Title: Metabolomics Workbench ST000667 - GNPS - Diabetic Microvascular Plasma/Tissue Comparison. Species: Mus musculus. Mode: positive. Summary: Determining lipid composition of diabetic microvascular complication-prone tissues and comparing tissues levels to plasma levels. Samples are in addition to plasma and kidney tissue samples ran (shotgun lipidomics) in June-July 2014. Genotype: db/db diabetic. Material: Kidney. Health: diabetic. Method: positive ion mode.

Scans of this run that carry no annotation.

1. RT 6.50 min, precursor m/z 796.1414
strong, >10% at m/z 184.0735	185.0766	186.0779.
weak, <10% at m/z 86.0976	125.0003	187.0819	793.0486.

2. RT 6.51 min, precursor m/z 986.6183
strong, >10% at m/z 184.0739	792.5884	986.6168.

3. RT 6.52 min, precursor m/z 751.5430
strong, >10% at m/z 184.0728	579.5252	610.5268	734.5704.
weak, <10% at m/z 125.0010	166.0618	185.0750	198.0927	478.3267	496.3290	551.5073	609.5203	735.5789	749.1773.

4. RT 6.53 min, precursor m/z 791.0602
strong, >10% at m/z 605.5474	649.5144.
weak, <10% at m/z 184.0732	265.2493	339.2886	606.5544	650.5237.

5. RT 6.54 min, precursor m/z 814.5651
strong, >10% at m/z 629.5425	755.4983	814.5660.
weak, <10% at m/z 184.0722	185.0769	186.0755	267.2606	609.5238	627.5321	628.5550	631.4988	631.5242	792.5966	794.6084.

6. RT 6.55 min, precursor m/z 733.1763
strong, >10% at m/z 184.0737	185.0759.
weak, <10% at m/z 125.0018	714.6049.

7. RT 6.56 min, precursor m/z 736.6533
strong, >10% at m/z 184.0734	185.0762	186.0779.
weak, <10% at m/z 86.0981	125.0002	734.2110.

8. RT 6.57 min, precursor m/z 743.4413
strong, >10% at m/z 184.0738	601.5161	602.5211	734.5679.
weak, <10% at m/z 735.5677.

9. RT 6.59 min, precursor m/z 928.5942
strong, >10% at m/z 184.0734	734.5665	928.5909.

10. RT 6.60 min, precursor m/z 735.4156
strong, >10% at m/z 184.0732	185.0760.
weak, <10% at m/z 86.0979	124.9999	733.2067.

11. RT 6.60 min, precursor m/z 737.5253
strong, >10% at m/z 184.0731	185.0761	186.0771.
weak, <10% at m/z 125.0000	187.0188	187.0792.

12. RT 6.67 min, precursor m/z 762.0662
strong, >10% at m/z 184.0736	185.0764.
weak, <10% at m/z 86.0983	125.0006	759.1416.

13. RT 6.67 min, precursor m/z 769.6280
strong, >10% at m/z 184.0738	626.5203	627.5265	628.5311	760.5835	761.5865.
weak, <10% at m/z 185.0767	342.3076.

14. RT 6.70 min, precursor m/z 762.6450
strong, >10% at m/z 184.0739	185.0770	186.0783.
weak, <10% at m/z 86.0982	125.0006	760.1424.

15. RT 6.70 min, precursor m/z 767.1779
strong, >10% at m/z 341.3056	625.5169	626.5209.

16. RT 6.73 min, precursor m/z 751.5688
strong, >10% at m/z 387.2891	388.2921	610.5271.
weak, <10% at m/z 364.2607	365.2658	609.5231.

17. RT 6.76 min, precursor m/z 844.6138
strong, >10% at m/z 184.0734	786.5983.
weak, <10% at m/z 834.5981	835.6022	836.6060	837.6087.

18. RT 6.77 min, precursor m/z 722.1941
strong, >10% at m/z 266.2856	279.2683	337.2736	364.2507	364.2678	578.5112	579.5334	580.5212	580.5399	679.4637.
weak, <10% at m/z 306.2829.

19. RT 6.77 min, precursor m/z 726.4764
strong, >10% at m/z 362.2762	585.5208.
weak, <10% at m/z 361.2732	363.2798	364.2605	365.2634	366.2655.

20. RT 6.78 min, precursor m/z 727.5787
strong, >10% at m/z 585.5198	586.5251.
weak, <10% at m/z 362.2748	363.2778	364.2708.

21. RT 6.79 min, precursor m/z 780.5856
strong, >10% at m/z 184.0729	639.5331	780.5797.
weak, <10% at m/z 353.3032	625.5125.

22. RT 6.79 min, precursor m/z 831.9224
strong, >10% at m/z 184.0727	810.5952	811.6017.
weak, <10% at m/z 185.0750	204.0421.

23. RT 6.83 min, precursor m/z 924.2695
strong, >10% at m/z 341.0176	355.0702	371.1008	429.0887	445.1187	889.2294	924.2668.
weak, <10% at m/z 223.0634	266.9993	281.0510	297.0819	359.0280	503.1042	519.1404.

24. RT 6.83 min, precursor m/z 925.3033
strong, >10% at m/z 223.0636	281.0507	341.0183	342.0160	355.0701	356.0717	371.1014	372.1014	429.0873	430.0891	445.1187	446.1212	503.1038	890.2335.

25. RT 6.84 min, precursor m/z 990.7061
strong, >10% at m/z 197.0807	990.6975.
weak, <10% at m/z 149.1323	217.1935	237.1152	545.5059	613.5666	627.5254	696.3933	786.5766	797.6327	797.6626	810.5892	814.6663.

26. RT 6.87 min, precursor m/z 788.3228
strong, >10% at m/z 184.0741	185.0768.
weak, <10% at m/z 86.0978	125.0004.

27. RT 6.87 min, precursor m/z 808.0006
strong, >10% at m/z 184.0732	749.5884	786.5974	787.6031.
weak, <10% at m/z 185.0759	652.5369	788.6069.

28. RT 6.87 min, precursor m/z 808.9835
strong, >10% at m/z 184.0734	603.5322	625.5152	749.5040	750.5908	786.5975	787.6057	788.6082	789.6060.
weak, <10% at m/z 146.9827	185.0755	653.5415	805.9937.

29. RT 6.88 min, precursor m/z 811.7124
strong, >10% at m/z 184.0735	185.0762	809.0005.
weak, <10% at m/z 86.0979	125.0005	524.3687	525.3726.

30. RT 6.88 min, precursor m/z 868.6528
strong, >10% at m/z 184.0736	810.5991	868.6499.

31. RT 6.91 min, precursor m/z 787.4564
strong, >10% at m/z 184.0737	185.0764.
weak, <10% at m/z 125.0001	785.0694.

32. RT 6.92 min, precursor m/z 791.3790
strong, >10% at m/z 184.0727	605.5457	606.5558	651.5330.
weak, <10% at m/z 185.0775	186.0765	187.0301	650.5242	652.5292	748.5640	771.5743	777.6172	788.5915.

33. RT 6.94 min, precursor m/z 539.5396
strong, >10% at m/z 264.2687	265.2731	521.5115.
weak, <10% at m/z 252.2686	253.2726	282.0529	282.2804	283.0485	283.2836	491.5035	503.5003	506.1029	520.5082	522.1384.

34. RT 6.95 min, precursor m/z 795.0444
strong, >10% at m/z 651.5302	652.5345	653.5404.
weak, <10% at m/z 184.0730.

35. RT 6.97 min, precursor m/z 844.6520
strong, >10% at m/z 184.0733	786.5984	844.6487.
weak, <10% at m/z 703.5623.

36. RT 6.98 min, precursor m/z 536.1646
strong, >10% at m/z 147.0647	281.0510	299.0615	326.9664	341.0195	415.0387	503.1065	519.1365	536.1625.
weak, <10% at m/z 149.0441	221.0858	223.0630	265.0173	359.0253.

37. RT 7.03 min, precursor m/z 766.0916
strong, >10% at m/z 184.0746	378.2832	604.5336	605.5386	605.5778	624.5250	624.5457	627.5277	628.5439	629.5362	744.5454	745.5594	746.5486	746.6125.

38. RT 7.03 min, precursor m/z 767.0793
strong, >10% at m/z 603.5334	625.5297	627.5347.
weak, <10% at m/z 184.0732	184.1422	341.3037	605.5327	628.5355	723.5092.

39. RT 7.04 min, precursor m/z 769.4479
strong, >10% at m/z 341.3059	342.3093	627.5329	628.5354.

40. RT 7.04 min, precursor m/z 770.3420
strong, >10% at m/z 341.3047	342.3084	627.5327	628.5361	629.5403.
weak, <10% at m/z 343.3108.

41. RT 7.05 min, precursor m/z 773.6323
strong, >10% at m/z 629.5416	630.5402	631.5470	632.5474.
weak, <10% at m/z 184.0729	185.0738	341.3015	342.3073	343.3128	344.3147	604.5343	627.5215	628.5198	628.5402.

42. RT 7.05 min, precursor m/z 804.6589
strong, >10% at m/z 184.0729	746.6045	804.6519.

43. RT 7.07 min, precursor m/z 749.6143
strong, >10% at m/z 184.0731	552.5051	749.6102.
weak, <10% at m/z 185.0771	186.0776	313.2747	314.2766	551.5016	569.5150	570.5181	606.5467	607.5487	608.5544	747.2107.

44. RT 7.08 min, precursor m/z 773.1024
strong, >10% at m/z 184.0736	629.5397	630.5443	631.5476.
weak, <10% at m/z 185.0769	342.3066	343.3111	344.3140	603.5366	628.5363.

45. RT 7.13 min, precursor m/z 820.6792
strong, >10% at m/z 184.0731	762.5985.
weak, <10% at m/z 817.9804.

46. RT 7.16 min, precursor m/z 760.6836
strong, >10% at m/z 184.0740	185.0770.
weak, <10% at m/z 125.0000	742.6264	758.1882.

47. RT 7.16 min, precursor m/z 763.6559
strong, >10% at m/z 184.0737	185.0765	761.1460.
weak, <10% at m/z 86.0982	125.0000.

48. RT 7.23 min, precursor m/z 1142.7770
strong, >10% at m/z 638.6022	656.6171	788.6125	980.7234	1142.7740.
weak, <10% at m/z 184.0734	282.2772	534.5220	552.5408	620.5928	818.6630	818.6912.

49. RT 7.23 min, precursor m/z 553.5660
strong, >10% at m/z 264.2692	265.2726	517.5164	535.5282.
weak, <10% at m/z 252.2682	253.2720	282.2800	283.2830	505.5168	534.5254.

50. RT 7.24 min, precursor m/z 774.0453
strong, >10% at m/z 184.0740	185.0779	264.2705	265.2743	575.5551	593.5704	632.5598	755.6215.
weak, <10% at m/z 252.2736	563.5627	574.5596	577.5795	592.5720	611.5756.

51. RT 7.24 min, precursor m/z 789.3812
strong, >10% at m/z 184.0743.
weak, <10% at m/z 86.0983	125.0004	185.0763.

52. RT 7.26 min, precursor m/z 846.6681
strong, >10% at m/z 184.0743	788.6143	846.6664.

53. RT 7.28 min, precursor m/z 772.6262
strong, >10% at m/z 184.0731	592.5663	631.5543	754.6129	772.6181.
weak, <10% at m/z 252.2705	264.2684	562.5648	574.5549	576.5615	610.5739	629.5532	630.5464	770.1193.

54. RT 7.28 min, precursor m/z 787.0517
strong, >10% at m/z 184.0734	185.0766	768.6436.
weak, <10% at m/z 125.0002	784.1249.

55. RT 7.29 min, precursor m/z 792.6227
strong, >10% at m/z 184.0732	651.5284	792.6204.
weak, <10% at m/z 185.0747	186.0759	187.0197	187.0794	607.5526	734.5256	734.5778	790.0553.

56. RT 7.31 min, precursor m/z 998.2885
strong, >10% at m/z 355.0699	371.1011	429.0879	445.1192	963.2473	998.2848.
weak, <10% at m/z 223.0637	266.9980	281.0511	297.0817	299.0624	341.0175	503.1064	519.1382.

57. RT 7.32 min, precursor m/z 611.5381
strong, >10% at m/z 307.3011	611.5423.
weak, <10% at m/z 69.0387	93.0688	97.1053	355.0816	576.4965.

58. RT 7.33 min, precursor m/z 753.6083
strong, >10% at m/z 361.2732	362.2773	392.2919	393.2961	485.2848	612.5416	735.5497.
weak, <10% at m/z 203.1790	294.3148	295.3188	307.2987	308.3024	484.2810	611.5377.

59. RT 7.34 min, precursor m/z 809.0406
strong, >10% at m/z 184.0727	624.5656	625.5662	667.5714	748.5651	749.5615.
weak, <10% at m/z 585.5795	611.5428	624.5875	667.5481	748.5248	788.6070	788.6357.

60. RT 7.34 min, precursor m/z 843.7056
strong, >10% at m/z 184.0727	785.6494	843.6970.
